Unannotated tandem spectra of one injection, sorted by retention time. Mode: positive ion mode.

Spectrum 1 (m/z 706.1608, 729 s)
104.107 = 44; 184.073 = 85; 185.078 = 21; 186.075 = 6; 260.756 = 8; 336.690 = 12; 405.316 = 8; 474.577 = 7; 499.218 = 13; 558.294 = 100

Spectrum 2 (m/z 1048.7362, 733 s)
104.109 = 7; 523.355 = 5; 524.366 = 12; 525.380 = 17; 560.327 = 1; 562.318 = 9; 562.343 = 4; 629.324 = 3; 993.324 = 2; 1048.732 = 100

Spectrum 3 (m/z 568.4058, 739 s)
89.062 = 7; 104.107 = 100; 105.108 = 8; 184.073 = 77; 492.336 = 7; 510.356 = 86; 511.351 = 11; 524.366 = 22; 525.373 = 10; 550.317 = 6

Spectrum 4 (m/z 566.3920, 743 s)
104.106 = 23; 184.074 = 53; 193.121 = 8; 327.331 = 10; 490.326 = 9; 504.335 = 14; 508.338 = 19; 508.367 = 12; 522.353 = 100; 523.365 = 23

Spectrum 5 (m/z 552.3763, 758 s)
45.044 = 17; 59.060 = 4; 104.106 = 22; 184.073 = 28; 199.034 = 5; 240.104 = 5; 476.317 = 9; 494.324 = 100; 495.325 = 5; 508.378 = 5

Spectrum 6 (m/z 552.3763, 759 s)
45.045 = 8; 104.107 = 60; 184.072 = 28; 281.125 = 5; 328.799 = 4; 476.304 = 5; 490.328 = 9; 494.321 = 100; 495.335 = 11; 496.327 = 4

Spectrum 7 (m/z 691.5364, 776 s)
56.026 = 6; 112.894 = 9; 184.074 = 100; 185.077 = 3; 231.209 = 6; 371.709 = 5; 544.300 = 5; 550.538 = 5; 691.541 = 46

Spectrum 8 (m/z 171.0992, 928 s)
45.022 = 100; 84.081 = 63; 125.103 = 18

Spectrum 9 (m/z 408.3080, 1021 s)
81.018 = 79; 89.057 = 34; 122.058 = 33; 138.083 = 29; 178.119 = 32; 206.151 = 44; 236.104 = 28; 250.176 = 100; 266.176 = 35; 275.118 = 24

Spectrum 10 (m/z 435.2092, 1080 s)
83.047 = 26; 169.042 = 75; 221.152 = 37; 255.027 = 20; 280.118 = 31; 297.151 = 81; 307.219 = 69; 361.280 = 15; 372.190 = 72; 377.155 = 100

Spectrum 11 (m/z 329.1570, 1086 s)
83.010 = 49; 95.048 = 61; 98.984 = 40; 123.042 = 100; 125.019 = 91; 181.087 = 42; 183.061 = 50; 197.076 = 87; 284.263 = 49; 329.157 = 49

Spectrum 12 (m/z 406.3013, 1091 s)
46.048 = 43; 81.019 = 100; 146.980 = 51; 177.131 = 29; 179.105 = 68; 193.183 = 33; 210.048 = 52; 218.153 = 61; 266.173 = 49; 280.150 = 28

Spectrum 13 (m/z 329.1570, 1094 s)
95.045 = 96; 98.981 = 79; 117.986 = 66; 179.107 = 77; 183.066 = 48; 209.080 = 100; 221.077 = 53; 237.105 = 55; 255.140 = 74; 312.085 = 68

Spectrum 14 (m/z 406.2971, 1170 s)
43.017 = 55; 45.046 = 84; 132.099 = 46; 152.145 = 100; 163.110 = 78; 169.084 = 53; 205.119 = 47; 297.043 = 59; 318.199 = 47; 406.302 = 94

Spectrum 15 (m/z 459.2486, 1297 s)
45.046 = 100; 95.086 = 15; 96.088 = 18; 123.040 = 9; 177.108 = 10; 223.093 = 10; 235.022 = 16; 291.108 = 10; 385.184 = 25; 392.306 = 14

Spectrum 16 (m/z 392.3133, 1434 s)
81.016 = 34; 108.039 = 24; 123.111 = 20; 213.105 = 33; 221.167 = 37; 224.167 = 23; 262.179 = 100; 276.195 = 44; 334.165 = 23; 392.313 = 82

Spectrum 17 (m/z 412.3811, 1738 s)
44.051 = 26; 45.044 = 85; 59.060 = 100; 87.090 = 13; 96.055 = 15; 110.069 = 19; 136.118 = 12; 184.076 = 13; 203.127 = 18; 244.142 = 19

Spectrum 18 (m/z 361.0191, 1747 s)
45.044 = 13; 59.061 = 13; 72.078 = 6; 113.059 = 8; 159.120 = 10; 164.977 = 18; 171.111 = 9; 274.993 = 8; 301.205 = 9; 361.020 = 100

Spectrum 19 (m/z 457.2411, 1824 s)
45.045 = 31; 59.060 = 100; 267.118 = 18; 281.025 = 9; 281.201 = 6; 326.380 = 9; 339.029 = 4; 380.162 = 33; 399.186 = 5; 439.814 = 9

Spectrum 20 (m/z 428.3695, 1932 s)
45.045 = 100; 59.059 = 33; 71.084 = 72; 90.977 = 38; 125.093 = 55; 154.967 = 35; 203.177 = 63; 211.132 = 41; 253.183 = 49; 361.016 = 71

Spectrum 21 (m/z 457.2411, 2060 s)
161.134 = 72; 161.163 = 6; 164.118 = 26; 164.141 = 4; 177.023 = 62; 191.064 = 81; 191.113 = 6; 229.119 = 36; 281.074 = 100; 319.124 = 8

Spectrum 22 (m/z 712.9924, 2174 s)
363.986 = 10; 368.997 = 8; 494.041 = 14; 519.034 = 9; 595.003 = 50; 595.996 = 8; 607.003 = 67; 626.012 = 14; 669.003 = 100; 670.002 = 36

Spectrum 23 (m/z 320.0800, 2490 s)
43.017 = 8; 99.042 = 14; 125.022 = 6; 152.014 = 8; 154.090 = 7; 216.033 = 100; 244.022 = 5; 262.037 = 14; 284.056 = 9; 302.071 = 4

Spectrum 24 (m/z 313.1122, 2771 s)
152.045 = 5; 180.072 = 6; 182.066 = 5; 211.113 = 14; 224.096 = 7; 251.883 = 8; 255.107 = 33; 271.164 = 6; 296.087 = 5; 313.112 = 100

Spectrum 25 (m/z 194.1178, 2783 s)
58.064 = 32; 67.055 = 14; 79.053 = 17; 120.083 = 23; 123.091 = 8; 135.045 = 100; 137.080 = 5

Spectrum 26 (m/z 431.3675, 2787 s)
45.045 = 100; 119.083 = 8; 123.081 = 8; 131.068 = 13; 133.088 = 7; 171.115 = 12; 185.159 = 11; 251.979 = 20; 277.122 = 8; 314.115 = 10

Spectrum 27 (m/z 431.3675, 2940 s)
45.046 = 100; 46.048 = 13; 57.070 = 12; 69.034 = 10; 119.083 = 8; 123.040 = 13; 135.078 = 10; 186.154 = 6; 413.148 = 7; 415.254 = 6

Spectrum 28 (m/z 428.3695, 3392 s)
45.044 = 19; 59.061 = 100; 71.089 = 14; 89.057 = 17; 109.060 = 11; 309.185 = 19; 381.967 = 39

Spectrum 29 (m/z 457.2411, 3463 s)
45.045 = 17; 59.059 = 47; 89.060 = 100; 122.021 = 17; 137.053 = 49; 141.100 = 65; 200.020 = 19; 255.244 = 79; 341.210 = 19; 441.257 = 16

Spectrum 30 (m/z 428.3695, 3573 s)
45.046 = 100; 59.059 = 52; 133.073 = 17; 136.063 = 63; 138.055 = 15; 151.078 = 12; 219.135 = 29; 348.074 = 10; 382.973 = 8

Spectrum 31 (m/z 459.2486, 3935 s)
40.963 = 11; 45.045 = 100; 59.058 = 5; 119.085 = 17; 121.040 = 16; 125.096 = 17; 147.065 = 15; 293.131 = 15; 345.139 = 4; 415.288 = 6

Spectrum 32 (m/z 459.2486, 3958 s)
45.045 = 100; 59.061 = 19; 135.078 = 11; 197.073 = 5; 214.918 = 8; 321.131 = 5; 324.803 = 6; 339.246 = 5; 415.214 = 5; 441.798 = 6

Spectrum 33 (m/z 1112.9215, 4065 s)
308.799 = 67; 575.597 = 45; 977.518 = 71; 1034.622 = 100; 1060.031 = 51; 1065.348 = 83; 1067.643 = 26; 1075.503 = 53; 1083.801 = 51; 1086.740 = 36

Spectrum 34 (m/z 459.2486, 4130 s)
45.045 = 100; 59.062 = 21; 119.083 = 22; 197.080 = 9; 198.060 = 6; 268.974 = 10; 287.087 = 17; 354.768 = 7; 417.932 = 7; 441.116 = 7

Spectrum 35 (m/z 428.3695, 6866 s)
45.046 = 54; 46.042 = 12; 58.063 = 7; 59.061 = 100; 100.110 = 6; 138.903 = 7; 213.144 = 11; 221.190 = 4; 228.189 = 5

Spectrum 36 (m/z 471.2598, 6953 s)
45.046 = 43; 59.060 = 91; 90.064 = 83; 101.061 = 21; 109.065 = 42; 157.086 = 100; 181.077 = 19; 240.228 = 37; 403.168 = 26; 451.078 = 11

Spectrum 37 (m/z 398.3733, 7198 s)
45.045 = 100; 59.061 = 97; 67.052 = 8; 113.062 = 5; 121.060 = 7; 139.074 = 15; 193.082 = 31; 314.170 = 5; 343.240 = 17; 352.347 = 6

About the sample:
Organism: Homo sapiens
Acquired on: 6545 Q-TOF LC/MS
Dose: 10 uL injection
Dataset: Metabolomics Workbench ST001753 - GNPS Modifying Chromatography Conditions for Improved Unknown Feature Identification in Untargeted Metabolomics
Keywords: GNPS
MassIVE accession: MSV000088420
